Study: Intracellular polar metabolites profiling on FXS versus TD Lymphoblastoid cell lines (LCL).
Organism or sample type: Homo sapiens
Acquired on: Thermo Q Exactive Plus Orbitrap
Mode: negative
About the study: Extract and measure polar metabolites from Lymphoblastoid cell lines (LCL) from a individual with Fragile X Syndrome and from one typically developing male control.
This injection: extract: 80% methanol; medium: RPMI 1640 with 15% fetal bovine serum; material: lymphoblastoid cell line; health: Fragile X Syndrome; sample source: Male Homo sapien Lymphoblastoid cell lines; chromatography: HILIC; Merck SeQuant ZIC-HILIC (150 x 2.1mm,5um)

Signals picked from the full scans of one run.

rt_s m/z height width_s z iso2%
333 154.061 6.0e4 9 - -
333 226.109 5.7e4 6 - -
333 126.030 5.4e4 13 - -
333 227.068 5.3e4 4 - -
333 267.100 5.2e4 4 - -
333 189.041 5.1e4 9 - -
333 221.068 5.0e4 4 - -
333 112.003 5.0e4 14 - -
333 282.111 4.8e4 4 - -
333 252.100 4.8e4 24 - -
333 234.063 4.7e4 4 - -
333 212.017 4.7e4 14 - -
333 234.100 4.7e4 4 - -
333 246.100 4.6e4 4 - -
333 129.018 4.4e4 13 - -
333 240.100 4.1e4 4 - -
333 278.116 3.7e4 4 - -
335 139.050 1.6e5 13 - -
335 174.078 1.2e5 10 - -
335 119.034 1.0e5 16 - -
335 115.050 9.2e4 10 - -
335 124.039 7.5e4 97 - -
335 169.051 7.3e4 6 - -
335 452.067 5.3e4 13 1 -
335 128.741 5.0e4 13 - -
335 408.090 4.8e4 9 - -
335 162.041 4.7e4 11 - -
335 197.082 4.6e4 7 - -
335 247.994 4.3e4 14 - -
335 396.116 4.0e4 9 - -
336 129.031 3.2e5 10 - -
336 155.009 2.5e5 11 - -
336 168.014 1.0e5 19 - -
336 201.113 7.9e4 16 - -
336 229.108 4.6e4 12 - -
336 141.055 4.0e4 11 - -
336 227.960 2.0e5 13 - -
336 430.085 1.5e5 11 - -
336 279.048 4.7e4 14 1 -
337 301.042 1.2e5 17 - -
337 339.123 1.2e5 14 - -
337 141.127 8.9e4 286 - -
337 362.121 6.0e4 11 1 16
337 295.034 5.2e4 11 1 -
337 581.111 4.2e4 11 - -
337 139.075 4.0e4 13 - -
339 208.028 1.5e5 14 - -
339 128.014 1.1e5 9 - -
339 178.071 1.0e5 16 - -
339 349.126 4.5e4 16 1 -
339 199.097 4.4e4 27 - -
339 225.933 4.1e4 16 - -
340 128.053 7.5e4 7 - -
340 167.070 5.0e4 59 - -
340 126.055 4.2e4 7 - -
340 125.060 4.2e4 9 - -
340 165.990 4.2e4 10 - -
340 182.963 3.8e4 9 - -
342 116.070 2.0e5 16 - -
342 140.985 1.2e5 13 - -
342 138.066 1.0e5 6 - -
342 136.862 5.0e4 22 - -
342 302.001 1.8e5 18 - -
343 323.024 5.0e4 17 - -
343 224.803 8.1e4 12 - -
343 226.801 4.9e4 11 - -
344 203.082 2.1e5 16 - -
344 190.009 1.6e5 24 - -
344 215.837 4.3e4 11 - -
345 299.068 4.6e4 9 - -
346 255.982 5.1e4 14 - -
346 156.110 4.7e4 87 - -
346 113.096 4.1e4 12 - -
347 116.034 3.0e5 6 - -
347 187.072 2.9e5 13 - -
347 80.964 2.8e5 82 - -
347 84.027 6.2e4 7 - -
347 84.019 6.2e4 9 - -
347 220.083 5.0e4 3 - -
347 149.035 4.9e4 13 - -
347 176.082 4.6e4 17 - -
347 137.096 4.4e4 22 - -
347 168.041 4.0e4 11 - -
347 155.045 3.9e4 7 - -
349 94.003 1.8e5 16 - -
349 126.018 1.4e5 16 - -
349 297.070 8.8e4 10 - -
349 117.020 8.7e4 6 - -
349 72.008 8.1e4 178 - -
349 72.992 6.1e4 14 - -
349 167.107 5.6e4 98 - -
349 127.014 5.2e4 47 - -
349 156.066 4.6e4 23 - -
349 185.046 4.5e4 11 - -
350 144.029 2.3e5 14 - -
350 192.033 1.5e5 13 - -
350 144.110 5.8e4 29 - -
350 133.065 3.8e4 23 - -
350 390.134 3.7e4 16 - -
352 165.018 1.5e5 20 - -
352 184.967 4.1e4 7 - -
352 151.039 3.8e4 14 - -
353 199.072 8.8e4 16 - -
353 176.001 6.3e4 12 - -
353 139.974 5.2e4 38 - -
355 196.062 7.5e4 10 - -
355 193.072 7.1e4 14 - -
355 135.067 6.8e4 20 - -
355 199.062 5.6e4 9 - -
355 158.035 5.5e4 20 - -
355 169.051 4.8e4 14 - -
355 231.023 2.3e5 16 - -
356 138.066 2.0e5 9 - -
356 315.081 1.9e5 11 1 -
356 168.027 1.6e5 16 - -
356 104.034 1.6e5 15 - -
356 320.011 7.4e4 13 - -
356 147.042 5.2e4 12 - -
356 180.077 4.2e4 7 - -
356 70.028 3.9e4 10 - -
358 74.023 4.1e5 23 - -
358 84.044 1.3e5 16 - -
358 142.040 6.6e4 12 - -
358 188.093 6.5e4 14 - -
358 204.089 6.2e4 13 - -
358 185.046 6.0e4 6 - -
358 155.035 5.9e4 9 - -
358 158.054 5.1e4 13 - -
358 97.003 5.0e4 7 - -
358 119.034 5.0e4 12 - -
358 172.070 4.7e4 13 - -
358 84.027 4.6e4 6 - -
358 180.041 4.6e4 6 - -
358 94.040 4.5e4 13 - -
358 122.071 4.3e4 6 - -
358 182.963 4.2e4 26 - -
358 93.044 4.1e4 22 - -
358 231.088 4.1e4 20 - -
359 124.990 2.1e5 13 - -
359 208.020 7.9e4 15 - -
359 146.039 7.2e4 10 - -
359 243.944 4.8e4 4 - -
360 189.040 1.5e5 13 - -
360 89.026 6.2e4 6 - -
362 203.067 2.1e5 16 - -
362 143.915 6.2e4 51 - -
362 367.136 5.2e4 12 - -
363 168.049 6.6e4 101 - -
365 145.086 5.0e4 84 - -
365 155.070 4.6e4 113 - -
366 102.018 5.7e4 23 - -
368 129.018 5.5e4 64 - -
368 125.060 4.5e4 23 - -
369 188.939 5.3e4 52 - -
369 109.003 4.8e4 12 - -
369 204.913 4.7e4 48 - -
369 283.079 4.0e4 62 - -
369 140.977 3.8e4 15 - -
369 125.023 3.8e4 17 - -
371 146.024 4.7e4 9 - -
371 181.086 4.0e4 17 - -
372 225.089 1.6e5 14 - -
372 188.057 1.4e5 16 - -
372 180.957 1.1e5 35 - -
372 199.073 8.5e4 15 - -
372 169.051 7.6e4 15 - -
372 158.035 7.4e4 13 - -
372 149.035 6.9e4 15 - -
372 89.013 6.8e4 19 - -
372 89.020 6.7e4 48 - -
372 201.089 6.3e4 17 - -
372 185.046 5.9e4 23 - -
372 170.046 5.5e4 6 - -
372 184.967 5.3e4 69 - -
372 219.088 5.2e4 13 - -
372 259.095 4.0e4 7 - -
372 94.992 3.8e4 30 - -
373 160.051 2.1e5 32 - -
373 133.040 1.5e5 33 - -
373 243.062 1.5e5 13 - -
373 213.089 1.4e5 32 - -
373 214.073 1.4e5 16 - -
373 200.094 1.4e5 19 - -
373 180.033 9.2e4 16 - -
373 157.025 8.8e4 12 - -
373 196.062 8.5e4 22 - -
373 146.081 6.6e4 12 - -
373 182.046 4.6e4 20 - -
373 187.081 4.3e4 16 - -
376 215.092 7.8e4 20 - -
376 215.056 5.6e4 17 - -
376 199.133 4.6e4 95 - -
378 147.067 4.1e5 20 - -
378 125.034 4.0e5 23 - -
378 94.003 4.0e5 6 - -
378 93.008 3.7e5 17 - -
378 189.077 3.6e5 17 - -
378 95.024 3.5e5 35 - -
378 138.066 3.2e5 33 - -
378 162.066 3.2e5 33 - -
378 177.077 3.1e5 33 - -
378 172.062 2.7e5 32 - -
378 161.046 2.6e5 16 - -
378 134.071 2.3e5 15 - -
378 111.055 2.3e5 9 - -
378 150.030 2.3e5 20 - -
378 152.046 2.2e5 20 - -
378 76.003 2.1e5 9 - -
378 135.030 2.1e5 13 - -
378 202.073 2.1e5 32 - -
378 115.014 2.0e5 6 - -
378 146.035 1.9e5 32 - -
378 117.020 1.9e5 12 - -
378 184.062 1.8e5 16 - -
378 166.061 1.8e5 16 - -
378 123.019 1.8e5 23 - -
378 190.073 1.7e5 16 - -
378 113.034 1.7e5 29 - -
378 160.062 1.7e5 19 - -
378 201.078 1.6e5 20 - -
378 104.024 1.6e5 6 - -
378 161.082 1.6e5 20 - -
378 191.057 1.6e5 20 - -
378 116.024 1.6e5 20 - -
378 119.024 1.5e5 33 - -
378 140.045 1.5e5 17 - -
378 210.078 1.4e5 33 - -
378 120.019 1.4e5 22 - -
378 98.035 1.3e5 7 - -
378 191.093 1.3e5 16 - -
378 137.046 1.2e5 6 - -
378 176.057 1.2e5 6 - -
378 100.003 1.2e5 19 - -
378 174.078 1.2e5 33 - -
378 228.089 1.1e5 6 - -
378 178.061 1.1e5 23 - -
378 228.932 1.1e5 33 - -
378 177.041 1.1e5 19 - -
378 159.030 1.1e5 19 - -
378 147.030 1.1e5 16 - -
378 135.067 1.0e5 28 - -
378 100.998 1.0e5 4 - -
378 193.072 9.7e4 32 - -
378 135.019 9.5e4 35 - -
378 200.057 9.2e4 33 - -
378 174.066 9.1e4 20 - -
378 158.071 9.0e4 16 - -
378 94.040 9.0e4 15 - -
378 211.073 9.0e4 23 - -
378 97.003 8.8e4 29 - -
378 199.062 8.2e4 22 - -
378 176.082 8.1e4 15 - -
378 203.057 8.0e4 35 - -
378 126.030 7.9e4 20 - -
378 164.057 7.7e4 9 - -
378 162.030 7.6e4 28 - -
378 155.035 7.4e4 15 - -
378 217.072 7.4e4 15 - -
378 188.093 7.4e4 32 - -
378 168.041 7.2e4 19 - -
378 154.061 7.2e4 43 - -
378 141.030 7.0e4 28 - -
378 155.045 6.8e4 36 - -
378 218.104 6.7e4 13 - -
378 118.003 6.7e4 13 - -
378 240.089 6.1e4 4 - -
378 143.035 6.0e4 17 - -
378 212.057 5.9e4 15 - -
378 168.077 5.5e4 16 - -
378 174.041 5.2e4 12 - -
378 112.003 5.0e4 7 - -
378 221.068 4.8e4 4 - -
378 139.014 4.7e4 23 - -
378 139.061 4.6e4 10 - -
378 240.100 4.0e4 4 - -
378 271.095 3.7e4 4 - -
379 119.060 1.0e5 46 - -
379 156.056 8.2e4 15 - -
379 206.046 8.0e4 81 - -
379 218.068 6.5e4 20 - -
379 99.007 4.2e4 28 - -
379 220.083 4.1e4 12 - -
381 143.045 4.6e4 20 - -
381 157.116 4.6e4 6 - -
382 162.959 1.9e5 85 - -
382 246.930 5.1e4 31 - -
382 240.871 4.1e4 72 - -
384 173.056 4.2e4 12 - -
384 193.123 3.9e4 68 - -
385 140.965 8.0e4 45 - -
385 144.110 5.6e4 72 - -
385 244.906 4.8e4 36 - -
385 181.086 3.9e4 20 - -
385 139.974 3.8e4 22 - -
385 312.012 3.9e4 35 - -
387 152.995 5.4e4 12 - -
387 156.942 4.6e4 22 - -
388 111.008 4.0e4 44 - -
390 76.987 1.1e5 16 - -
390 84.019 9.8e4 16 - -
390 122.966 6.1e4 84 - -
390 123.030 6.0e4 15 - -
390 143.034 5.9e4 16 - -
390 109.003 5.7e4 7 - -
390 164.057 5.1e4 12 - -
390 84.027 5.0e4 13 - -
390 141.066 4.8e4 26 - -
390 92.032 4.3e4 36 - -
390 126.055 4.0e4 10 - -
390 207.088 4.0e4 12 - -
390 221.068 3.8e4 4 - -
390 146.024 3.8e4 10 - -
391 187.097 1.8e5 23 - -
391 137.096 3.9e4 15 - -
394 134.864 3.4e5 6 - -
394 136.862 1.7e5 6 - -
394 220.101 1.6e5 3 1 -
394 105.935 1.3e5 46 - -
394 152.001 8.4e4 14 - -
394 90.932 8.4e4 58 - -
394 199.062 6.9e4 4 - -
394 114.901 5.6e4 14 - -
394 206.067 4.4e4 12 - -
394 144.066 3.9e4 16 - -
395 132.029 7.9e4 22 - -
395 192.087 4.7e4 17 - -
397 172.957 3.6e5 56 - -
397 251.101 2.0e5 17 1 -
397 376.119 1.4e5 16 - -
397 260.013 5.5e4 13 - -
397 122.975 5.1e4 36 - -
397 300.040 4.9e4 28 - -
397 199.033 4.4e4 13 - -
398 130.086 3.7e5 59 - -
398 116.927 2.4e5 90 - -
398 169.097 2.4e5 52 - -
398 103.998 2.1e5 116 - -
398 95.979 1.2e5 163 - -
398 105.018 1.0e5 6 - -
398 140.071 7.6e4 32 - -
398 139.006 7.3e4 43 - -
398 238.108 5.6e4 14 - -
398 265.148 5.4e4 59 1 -
398 146.024 5.1e4 45 - -
398 221.154 4.9e4 22 - -
398 252.032 4.4e4 19 - -
398 98.965 4.3e4 7 - -
398 173.957 4.3e4 23 - -
398 235.953 3.8e4 17 - -
398 151.039 3.7e4 35 - -
398 269.099 3.7e4 11 - -
400 76.969 2.1e5 159 - -
400 172.046 1.3e5 16 - -
400 133.991 9.2e4 30 - -
400 154.946 7.4e4 52 - -
400 212.039 7.1e4 17 - -
400 154.048 6.3e4 13 - -
400 176.057 5.3e4 11 - -
400 201.089 4.1e4 16 - -
400 157.115 4.0e4 9 - -
400 89.013 3.9e4 16 - -
401 115.052 5.1e4 10 - -
401 199.097 5.0e4 74 - -
401 136.990 4.7e4 36 - -
402 128.009 1.6e5 13 - -
402 200.023 1.5e5 13 - -
402 114.018 1.4e5 9 - -
402 114.051 7.0e4 9 - -
402 115.014 6.6e4 14 - -
402 147.030 6.3e4 11 - -
402 104.024 6.1e4 10 - -
402 97.003 5.2e4 16 - -
402 176.082 4.7e4 11 - -
402 185.046 4.4e4 14 - -
402 148.061 4.1e4 37 - -
404 204.088 9.1e4 23 - -
404 135.067 6.9e4 10 - -
404 238.128 5.4e4 22 - -
404 126.030 5.1e4 7 - -
405 202.048 1.7e5 14 - -
405 168.077 7.1e4 11 - -
405 157.115 3.9e4 7 - -
407 242.041 7.4e4 13 1 -
407 127.014 5.5e4 56 - -
407 101.034 4.2e4 35 - -
407 140.985 4.0e4 20 - -
408 143.915 6.1e4 29 - -
408 173.117 4.5e4 96 - -
408 213.026 4.2e4 10 - -
408 120.995 4.1e4 22 - -
411 173.000 8.1e4 14 - -
413 96.976 9.5e4 113 - -
413 96.959 6.4e4 19 - -
414 172.105 4.3e4 43 - -
414 157.115 3.8e4 6 - -
415 114.901 6.1e4 13 - -
415 171.995 5.1e4 12 - -
417 94.992 4.8e4 40 - -
417 141.055 4.0e4 56 - -
418 125.899 4.2e4 6 - -
